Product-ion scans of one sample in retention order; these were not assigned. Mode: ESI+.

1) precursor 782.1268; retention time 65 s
117.0677 1
143.0711 1
144.0797 100
145.0836 10
161.1067 18
162.1084 2
622.0287 18
623.0300 3

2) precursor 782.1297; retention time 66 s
144.0797 100
145.0836 10
146.0845 1
161.1061 16
162.1100 2
622.0296 16
623.0314 3

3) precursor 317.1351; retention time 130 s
102.0900 2
111.0430 1
134.0453 4
147.0661 1
151.0718 46
152.0741 2
189.0872 100
190.0889 10
207.0991 2
215.1033 1
261.1088 15
262.1094 1
299.1220 2

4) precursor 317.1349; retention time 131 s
111.0430 1
134.0453 5
147.0654 2
151.0716 46
152.0731 3
162.0759 1
189.0874 100
190.0900 9
195.0906 1
207.0971 3
243.0971 1
261.1084 13
262.1119 1
299.1239 2

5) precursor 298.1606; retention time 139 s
65.0384 1
107.0327 1
109.0506 3
120.0776 1
134.0445 4
136.0602 1
149.0793 3
150.0639 13
163.0716 2
164.0918 4
174.0772 15
191.1029 100
192.1051 4

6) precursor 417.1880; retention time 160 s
84.0796 6
129.1000 5
151.0714 20
160.0603 5
177.0857 8
189.0876 100
190.0841 7
191.1039 34
199.1095 5
207.0977 6
215.1038 19
217.1176 6
247.1308 12
249.1150 4
267.1159 6
273.1434 4
285.1443 9
301.1426 10
302.1290 5
303.1556 5
305.1331 16
401.1945 5

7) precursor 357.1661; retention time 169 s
70.0624 4
79.0535 3
84.0813 4
86.0938 4
91.0539 2
120.0774 2
129.0990 3
134.0430 5
151.0716 100
152.0734 7
166.0820 2
181.1674 2
190.0627 2
195.0896 2
197.1310 2
214.1075 3
247.1282 3
261.1083 59
262.1102 7
299.0562 2
355.2049 2
357.1660 26

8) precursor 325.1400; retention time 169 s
82.0644 4
84.0775 5
86.0946 5
119.0458 4
124.0741 28
129.1001 5
136.0747 7
137.0632 4
160.0608 6
164.0700 4
165.0858 4
174.0626 11
182.0767 4
188.0921 6
191.0975 6
214.1004 5
215.1029 100
216.1061 15
325.1377 12

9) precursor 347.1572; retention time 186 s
84.0785 9
110.0714 4
120.0772 5
129.1009 5
144.0790 5
147.0893 5
176.0794 4
180.0984 5
189.0917 6
204.0620 79
205.0678 12
207.0481 5
220.0271 7
238.0385 6
257.1338 5
275.1314 7
281.0910 4
309.0913 5
327.1314 7
328.1192 4
345.1409 34
347.1573 100

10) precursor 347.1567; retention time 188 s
86.0956 8
110.0711 7
120.0786 4
130.0837 4
136.0739 4
148.0734 5
164.0663 5
181.1001 8
185.0977 4
204.0616 96
207.0479 10
210.0409 5
218.1633 4
220.0295 4
222.0763 5
232.1838 4
238.0378 4
299.1004 4
329.1617 4
345.1407 38
345.1878 6
347.1566 100

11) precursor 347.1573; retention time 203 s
110.0582 3
120.0787 4
148.0714 16
160.1143 2
164.0712 7
180.0990 3
182.9921 3
204.0624 58
205.0653 6
207.0502 3
219.0083 3
251.0755 4
253.0853 4
281.0888 3
295.0961 3
300.0959 3
301.1148 3
309.0863 7
317.0278 8
329.1159 5
330.1540 3
347.1560 100

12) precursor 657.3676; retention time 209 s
84.0799 8
120.0823 4
126.0906 4
168.1003 9
171.1096 4
180.1010 14
182.0785 5
305.1185 5
305.1420 5
339.1198 51
340.1236 11
571.1831 5
655.1920 7
655.2491 4
657.3678 100

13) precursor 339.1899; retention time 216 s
83.0845 1
96.0802 1
106.0630 1
122.0579 4
123.0639 1
124.0736 5
125.0724 1
126.0904 2
136.0744 40
137.0789 3
150.0528 1
152.0690 2
158.0951 1
160.0802 1
164.0696 100
165.0478 1
165.0710 9
166.0709 1
182.0798 11
183.0828 2
210.1157 1
289.1567 2

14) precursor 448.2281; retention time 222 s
137.0598 4
143.1152 4
146.0577 6
166.0851 5
168.1006 6
180.1027 13
209.1305 4
217.0955 4
220.0963 8
301.1539 4
303.1730 5
305.1271 4
305.1543 5
308.1102 12
331.1718 8
347.1289 6
391.1902 5
435.2207 5
445.2163 6
446.2129 6
446.2739 5
448.2260 100

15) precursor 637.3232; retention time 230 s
180.1006 2
271.1430 2
329.1505 1
343.1654 36
344.1720 100
345.1756 22
346.1796 3
468.2468 2
469.2560 19
470.2595 6
510.2241 4
511.2255 2
512.2388 15
513.2427 4
633.8425 1
634.3390 2
635.3063 2
637.3220 39

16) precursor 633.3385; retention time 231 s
86.0960 2
89.0574 4
133.0840 4
166.0861 2
177.1100 1
180.0994 4
217.1032 2
261.1310 2
301.1486 1
305.1575 3
343.1628 2
344.1715 3
349.1868 2
393.2086 3
431.1457 3
437.2371 5
481.2652 2
630.3300 12
630.8303 6
631.3349 5
631.8315 1
633.3379 100

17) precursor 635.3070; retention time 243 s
126.0874 1
180.1003 4
335.1292 1
343.1284 23
344.1330 4
344.1704 1
345.1382 2
359.1265 1
450.2034 2
492.2119 2
510.2242 100
511.2261 32
512.2310 7
513.2333 1
635.3078 34

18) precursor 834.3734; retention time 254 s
180.1010 100
181.1043 11
182.1071 1
303.1682 1
305.1843 11
306.1883 2
405.1132 1
530.1940 19
531.1996 6
532.1971 2

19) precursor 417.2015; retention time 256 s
126.0897 12
134.0950 6
160.0751 5
162.0902 4
178.0855 5
180.1004 41
181.1050 6
186.0919 4
204.1016 5
218.0794 10
220.0965 5
232.0951 39
233.0972 6
238.0119 4
250.1056 5
264.1213 5
274.1082 7
292.1175 100
293.1208 15
294.1186 4
405.1080 4
417.1992 6

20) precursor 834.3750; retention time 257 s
126.0906 2
180.1009 100
181.1041 11
305.1853 9
306.1880 2
405.1112 1
530.1952 18
531.1979 5
532.1960 2

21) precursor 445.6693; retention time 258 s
100.0745 1
128.0696 11
140.1059 1
156.1003 2
161.1315 2
255.2098 4
273.2208 4
428.3132 1
430.3311 100
431.3341 18
432.3368 2

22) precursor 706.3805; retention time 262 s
126.0911 1
168.1010 1
180.1006 3
277.1174 1
289.1177 3
303.1670 1
343.1641 3
379.1691 1
439.1859 4
440.1879 1
455.2090 1
456.2117 3
457.2167 1
468.2485 1
507.2607 1
564.2739 1
580.2873 1
581.2976 16
582.3015 5
583.3020 1
704.3726 2
706.3809 100

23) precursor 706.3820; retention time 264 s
126.0902 2
168.0996 2
180.1012 7
277.1226 2
289.1180 7
293.1891 2
303.1664 1
343.1635 3
439.1870 8
440.1950 2
456.2195 4
581.2979 19
582.2982 10
583.3018 2
595.3423 2
644.0139 2
690.3910 3
691.3928 1
703.3636 2
704.3569 1
704.3844 2
706.3814 100

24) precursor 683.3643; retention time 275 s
126.0906 11
168.1012 9
192.1017 5
194.1167 39
195.1195 5
204.1010 27
220.0966 12
232.0963 4
248.0922 7
250.1071 5
266.1017 100
267.1057 15
268.1144 9
293.1839 6
303.1704 42
304.1733 6
319.2005 20
320.2040 5
329.1869 8
391.1878 16
470.2638 6
595.3456 5

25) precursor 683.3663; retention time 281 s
126.0907 6
168.1012 7
176.1060 3
192.1004 4
194.1166 45
195.1211 4
204.1015 11
220.0957 11
222.1109 3
248.0923 3
266.1019 100
267.1049 14
293.1860 7
303.1706 23
304.1696 5
319.2007 26
320.2063 6
327.1691 4
391.1856 17
392.1896 4
470.2675 5
595.3497 5

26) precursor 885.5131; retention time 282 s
168.1001 1
343.1648 20
344.1695 3
456.2466 2
466.2354 3
468.2482 12
469.2533 5
591.3154 1
593.3314 5
594.3413 4
595.3475 2
633.3321 2
634.3387 3
635.3452 3
758.4105 3
759.4197 4
760.4276 20
761.4302 11
762.4391 2
882.4714 3
883.4973 26
885.5114 100

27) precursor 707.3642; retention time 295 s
290.1049 9
292.1149 13
345.1818 16
415.1857 5
417.2025 8
439.1800 5
455.1787 13
456.1864 12
457.1911 8
470.2660 45
471.2703 13
564.2725 4
580.2662 40
581.2681 21
582.2803 27
583.2771 9
593.3322 5
595.3474 100
596.3490 34
597.3525 4
705.3479 21
707.3635 54

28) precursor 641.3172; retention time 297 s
168.0990 6
180.1005 37
181.1023 6
206.0786 10
223.1081 23
224.0915 100
224.1266 6
225.0936 16
293.1801 6
301.1555 17
302.1582 7
303.1685 11
329.1508 11
401.1703 7
408.2322 6
429.1649 33
430.1671 8
431.1792 15
516.2322 39
517.2401 26
599.2969 7
639.3039 7

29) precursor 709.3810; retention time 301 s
126.0883 1
168.1018 2
180.1028 1
206.0818 2
274.1078 1
292.1174 96
293.1218 16
294.1245 2
295.1282 1
345.1802 11
346.1805 3
417.2016 26
418.2074 6
470.2645 51
471.2693 18
472.2687 3
593.3387 2
595.3488 100
596.3507 33
597.3539 6
598.3544 2
707.3654 1

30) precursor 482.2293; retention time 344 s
149.0931 28
189.1265 13
287.1368 7
299.1384 45
300.1455 16
301.1525 7
343.1297 28
394.1770 7
406.1672 10
407.1826 10
408.1923 35
409.1971 16
422.2084 9
423.2108 14
435.2505 24
449.1904 8
452.1838 7
453.1962 7
467.2052 91
468.2076 37
469.2095 11
482.2285 100

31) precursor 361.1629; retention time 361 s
70.9947 3
91.0529 4
98.0048 47
99.0072 3
100.0012 2
105.0688 2
117.0684 6
120.0797 5
129.0697 2
140.0516 100
141.0546 9
142.0473 4
158.0970 2
171.0940 18
197.0734 35
198.0755 4
250.1578 20
251.1629 3
268.1478 9
269.1723 2
285.1942 2
347.1572 3

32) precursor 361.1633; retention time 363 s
81.0665 2
91.0523 5
98.0047 43
105.0699 2
117.0695 5
129.0703 3
138.0347 4
140.0517 100
141.0521 6
142.0478 6
158.0970 2
169.0771 3
171.0937 10
195.0591 2
197.0742 30
198.0741 6
250.1603 14
251.1609 6
268.1471 5
317.1398 4
335.1516 2
353.1565 2

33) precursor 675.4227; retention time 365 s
191.1032 100
192.1056 11
283.1308 1
301.1405 83
302.1436 15
657.4088 3
658.4175 2
675.4217 83

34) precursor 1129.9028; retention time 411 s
135.1159 2
149.1315 3
163.1470 3
169.1213 2
177.1628 2
191.1784 2
195.1369 3
205.1938 1
209.1527 3
223.1683 3
237.1837 2
245.2258 3
249.1843 3
263.1997 3
277.2154 2
323.2728 5
341.2832 14
342.2868 4
359.2937 100
360.2972 26
361.3001 3
699.5711 2

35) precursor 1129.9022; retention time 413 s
121.1011 3
149.1310 6
151.1464 3
163.1461 2
181.1203 2
195.1394 5
205.1961 3
209.1519 2
217.1970 3
223.1652 4
235.1694 2
237.1810 3
249.1859 4
263.2018 4
323.2707 5
341.2814 13
357.2793 4
359.2924 100
360.2961 21
361.2985 3
753.4731 2

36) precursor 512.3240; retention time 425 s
89.0597 2
128.9515 4
133.0838 6
144.0751 4
177.1068 2
457.3239 2
509.3147 4
509.8098 3
512.3239 100

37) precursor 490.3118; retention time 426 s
89.0590 5
133.0840 7
153.0897 2
165.0896 3
188.1033 3
289.1595 3
487.3091 3
487.8028 5
490.3098 100

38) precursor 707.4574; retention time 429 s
649.4460 3
707.4559 100

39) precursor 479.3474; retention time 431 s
149.0964 7
165.0891 25
166.0947 5
343.2221 8
479.3497 100

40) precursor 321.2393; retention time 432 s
321.2381 100

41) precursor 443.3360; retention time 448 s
159.1175 5
443.3340 100

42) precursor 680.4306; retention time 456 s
89.0570 5
680.4323 100

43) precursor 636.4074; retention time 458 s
73.0640 3
133.0864 3
144.0775 3
519.3086 3
636.4059 100

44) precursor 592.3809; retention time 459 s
89.0567 4
531.2742 5
554.3719 3
590.3751 4
592.3807 100

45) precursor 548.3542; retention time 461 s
521.2573 3
546.3712 3
548.3522 100

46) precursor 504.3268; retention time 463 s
80.9468 4
128.9509 5
504.3270 100

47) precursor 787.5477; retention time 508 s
184.0738 5
357.2761 4
395.2561 6
415.2875 4
771.5447 4
787.5510 100

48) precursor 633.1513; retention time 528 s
207.0299 1
223.0616 3
224.0633 1
225.0475 2
266.9974 1
268.9945 2
281.0533 1
283.0533 1
285.0090 2
287.0061 2
299.0682 2
300.0595 1
301.0647 1
329.2431 1
341.0198 1
343.0148 2
355.0703 4
356.0696 5
357.0672 8
358.0668 2
373.1008 2
633.1501 100

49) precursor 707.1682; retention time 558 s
80.9467 2
184.8878 2
223.0635 2
281.0549 1
299.0590 3
342.0199 1
343.0172 1
355.0691 2
356.0719 3
357.0721 3
361.0348 2
373.0983 1
427.3122 1
446.7217 2
707.1682 100

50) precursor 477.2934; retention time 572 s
147.1177 13
184.8851 6
244.8482 4
251.0444 4
253.0417 100
254.0481 8
271.0553 4
307.1081 4
309.1040 50
310.1069 5
365.1675 39
366.1700 13
421.2282 4
461.2535 6

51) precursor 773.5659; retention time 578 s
216.9227 7
344.7683 5
358.2863 6
415.2862 9
773.5723 100

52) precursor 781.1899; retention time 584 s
184.0704 1
223.0621 3
224.0682 2
225.0620 2
281.0493 2
282.0449 2
284.8100 2
285.0117 2
342.7709 2
355.0665 4
356.0689 5
357.0648 5
359.0319 3
361.0252 2
429.0850 1
429.3219 2
781.1909 100

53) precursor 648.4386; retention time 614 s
80.9448 4
590.5134 7
591.5027 3
648.4391 100

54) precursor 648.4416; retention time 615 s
82.9435 2
216.9236 5
590.5248 3
645.5201 3
648.4417 100

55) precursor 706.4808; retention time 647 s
80.9475 6
200.9488 6
216.9231 7
226.9495 15
287.1954 9
541.4244 5
703.4608 6
706.4853 100

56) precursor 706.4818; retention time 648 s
216.9242 4
226.9498 3
287.1943 3
419.2535 3
675.4940 5
686.8061 2
703.5077 7
706.4838 100

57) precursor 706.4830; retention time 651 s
80.9475 1
200.9497 1
216.9242 3
226.9510 2
273.1838 1
287.1934 3
447.2918 1
467.3086 1
541.4189 2
542.4227 1
607.3816 1
686.7932 1
704.4550 1
706.4827 100

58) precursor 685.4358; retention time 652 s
216.9219 1
685.4361 100

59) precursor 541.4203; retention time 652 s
158.9660 6
200.9524 5
256.2599 8
266.2829 6
273.1818 17
282.2929 8
284.2933 9
287.1949 100
288.1975 15
299.1952 12
300.1970 5
522.5197 19
538.3455 6
541.4160 14

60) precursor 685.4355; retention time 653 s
685.4361 100

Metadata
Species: Homo sapiens
Mass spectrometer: maXis
Preparation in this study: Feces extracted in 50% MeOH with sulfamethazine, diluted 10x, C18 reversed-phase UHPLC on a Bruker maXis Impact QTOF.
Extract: 50% methanol
Treatment: no buffer
Method: C18 RP-UHPLC, Bruker maXis Impact
Material: feces
Clinical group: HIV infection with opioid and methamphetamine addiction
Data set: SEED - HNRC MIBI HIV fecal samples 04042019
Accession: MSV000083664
